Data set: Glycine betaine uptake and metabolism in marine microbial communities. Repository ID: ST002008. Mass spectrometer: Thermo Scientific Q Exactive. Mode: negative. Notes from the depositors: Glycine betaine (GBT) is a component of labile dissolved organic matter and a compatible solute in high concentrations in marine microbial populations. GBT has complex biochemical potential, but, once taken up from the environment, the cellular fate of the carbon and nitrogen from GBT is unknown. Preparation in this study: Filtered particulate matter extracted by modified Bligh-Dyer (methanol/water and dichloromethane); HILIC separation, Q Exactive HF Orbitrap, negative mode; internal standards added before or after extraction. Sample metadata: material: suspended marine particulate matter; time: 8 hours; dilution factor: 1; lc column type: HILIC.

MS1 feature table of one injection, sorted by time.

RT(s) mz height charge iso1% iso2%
715 181.0136 1.5e5 - - -
715 375.1191 1.3e5 - - -
715 129.0547 1.2e5 - - -
716 416.1451 4.6e5 - - -
716 205.1594 3.2e5 - - -
716 404.1048 2.9e5 - - -
716 173.0452 1.9e5 - - -
716 391.0960 1.2e5 - - -
716 116.9333 1.2e5 - - -
717 60.9798 5.2e5 - - -
717 60.9781 2.1e5 - - -
717 61.9983 1.9e5 - - -
717 348.8698 1.7e5 - - -
717 85.0283 1.3e5 - - -
717 355.1540 1.3e5 - - -
717 375.1314 3.8e5 - - -
718 105.9348 1.2e5 - - -
719 92.0242 4.1e5 - - -
719 188.9538 1.1e5 - - -
719 202.0730 1.0e5 - - -
721 121.0508 4.8e5 - - -
721 148.0506 4.6e5 - - -
721 157.0511 3.5e5 - - -
721 122.0349 3.2e5 - - -
721 60.9667 3.0e5 - - -
721 99.0189 1.8e5 - - -
721 146.0715 1.8e5 - - -
721 110.0348 1.7e5 - - -
722 61.0045 2.3e5 - - -
722 346.0562 1.6e5 - - -
723 61.9981 2.2e5 - - -
723 171.1383 1.4e5 - - -
725 61.0169 4.6e5 - - -
726 373.0228 1.9e5 - - -
727 61.0270 3.5e5 - - -
727 74.0235 2.3e5 - - -
727 139.0314 1.6e5 - - -
727 189.0775 1.5e5 - - -
727 199.9847 1.3e5 - - -
729 124.0506 2.4e5 - - -
729 65.9972 2.0e5 - - -
730 280.9056 1.6e5 - - -
730 96.0079 1.4e5 - - -
730 141.0005 1.2e5 - - -
730 199.1698 9.7e4 - - -
731 166.9566 1.3e5 - - -
731 80.9156 1.1e5 - - -
732 65.0133 5.3e5 - - -
732 68.0130 4.8e5 - - -
732 339.0370 3.3e5 - - -
732 95.0239 2.2e5 - - -
732 125.0345 1.2e5 - - -
733 241.9959 2.0e5 - - -
733 361.0191 1.5e5 - - -
734 120.0557 4.5e5 - - -
734 105.0447 4.3e5 - - -
734 131.0345 4.0e5 - - -
734 133.0510 3.2e5 - - -
734 175.0612 3.0e5 - - -
734 93.0082 2.3e5 - - -
734 162.0665 2.2e5 - - -
734 144.0557 1.9e5 - - -
734 171.1383 1.1e5 - - -
735 128.0342 5.7e5 - - -
735 102.0549 5.0e5 - - -
735 337.0633 1.3e5 - - -
736 208.0200 3.4e5 - - -
736 87.0439 3.1e5 - - -
736 202.0030 2.2e5 - - -
736 114.9351 2.1e5 - - -
736 186.0254 1.9e5 - - -
737 161.0448 4.1e5 - - -
737 226.0181 1.9e5 - - -
737 194.9964 1.7e5 - - -
737 237.1243 1.3e5 - - -
738 273.9924 1.7e5 - - -
738 88.0028 1.5e5 - - -
739 256.2365 1.2e5 - - -
740 307.9681 2.2e5 - - -
741 129.0182 2.8e5 - - -
741 193.0714 2.2e5 - - -
741 138.0187 1.0e5 - - -
742 163.0617 5.2e5 - - -
742 134.0350 4.8e5 - - -
742 214.0483 4.6e5 - - -
742 92.0242 4.5e5 - - -
742 82.0287 3.9e5 - - -
742 81.0446 2.7e5 - - -
742 111.0553 2.6e5 - - -
742 99.0188 1.1e5 - - -
742 199.1699 1.1e5 - - -
743 61.0052 2.0e5 - - -
743 171.1383 1.7e5 - - -
744 85.0283 1.8e5 - - -
746 214.9334 1.2e5 - - -
746 129.0547 1.1e5 - - -
747 227.9805 2.7e5 - - -
747 154.0112 1.7e5 - - -
747 194.0041 1.4e5 - - -
747 190.9180 9.1e4 - - -
748 133.0510 2.9e5 - - -
748 244.9036 1.5e5 - - -
748 160.0610 1.5e5 - - -
748 166.9567 1.4e5 - - -
748 177.0774 1.3e5 - - -
748 187.9871 9.0e4 - - -
750 145.0511 5.6e5 - - -
750 131.0352 2.7e5 - - -
750 122.0348 2.2e5 - - -
750 138.0663 1.7e5 - - -
750 96.0080 1.2e5 - - -
751 124.0506 1.7e5 - - -
752 131.0816 1.7e5 - - -
753 328.8796 1.7e5 - - -
753 105.9348 1.2e5 - - -
753 322.8626 8.2e4 - - -
754 108.0192 1.5e5 - - -
754 80.9156 1.4e5 - - -
755 247.9123 1.5e5 - - -
755 256.2364 1.2e5 - - -
755 88.0392 1.1e5 - - -
756 77.0534 3.1e5 - - -
757 92.0494 1.7e5 - - -
758 145.0133 2.0e5 - - -
759 73.0283 3.2e5 - - -
759 143.1068 2.6e5 - - -
759 147.0290 6.2e5 - - -
759 65.0133 5.4e5 - - -
759 226.0541 3.0e5 - - -
759 101.0233 1.9e5 - - -
759 99.0188 1.9e5 - - -
759 192.9975 1.6e5 - - -
759 249.9703 1.5e5 - - -
760 145.0510 6.0e5 - - -
760 122.0349 2.5e5 - - -
760 137.9396 1.5e5 - - -
760 72.0079 1.1e5 - - -
761 215.0739 2.3e5 - - -
761 95.0239 2.0e5 - - -
761 107.0240 1.9e5 - - -
761 149.0459 1.2e5 - - -
761 146.0715 9.2e4 - - -
762 61.0269 3.3e5 - - -
762 86.0236 2.8e5 - - -
762 346.8724 1.5e5 - - -
762 157.0116 8.9e4 - - -
763 375.1313 3.9e5 - - -
763 416.1454 3.5e5 - - -
763 111.0552 1.8e5 - - -
763 125.8990 1.2e5 - - -
763 196.9351 9.3e4 - - -
764 352.1463 5.0e5 - - -
764 171.0058 3.5e5 - - -
764 389.1264 1.9e5 - - -
764 116.9334 1.4e5 - - -
764 355.1540 1.3e5 - - -
765 173.0458 1.2e5 - - -
765 80.9735 9.4e4 - - -
766 227.9810 2.1e5 - - -
766 375.1193 1.2e5 - - -
766 141.0006 1.0e5 - - -
767 177.0775 1.5e5 - - -
767 199.1698 1.2e5 - - -
767 129.0547 1.1e5 - - -
771 60.9799 1.8e5 - - -
771 181.0137 1.7e5 - - -
773 103.0025 2.6e5 - - -
773 92.0494 1.5e5 - - -
775 190.9182 1.4e5 - - -
775 334.8966 1.1e5 - - -
775 264.9000 1.1e5 - - -
777 60.9568 2.8e5 - - -
778 103.0025 5.7e5 - - -
778 256.9112 2.0e5 - - -
778 346.8777 1.9e5 - - -
778 235.9046 1.8e5 - - -
778 280.8980 1.5e5 - - -
778 80.9156 1.1e5 - - -
778 294.9035 1.1e5 - - -
779 213.0883 1.6e5 - - -
779 184.0621 8.3e4 - - -
780 93.0334 3.2e5 - - -
780 138.0187 1.8e5 - - -
780 116.9334 1.0e5 - - -
781 415.1461 1.9e5 - - -
782 121.0285 4.8e5 - - -
782 111.0553 2.1e5 - - -
782 125.0346 1.8e5 - - -
782 99.0189 1.7e5 - - -
782 238.9487 1.5e5 - - -
782 96.0079 1.3e5 - - -
782 166.0615 1.2e5 - - -
782 141.0005 1.0e5 - - -
783 60.9666 2.8e5 - - -
783 256.8906 2.1e5 - - -
784 136.0506 6.1e5 - - -
784 74.9926 5.4e5 - - -
784 150.0664 4.8e5 - - -
784 171.0669 4.3e5 - - -
784 122.0349 4.0e5 - - -
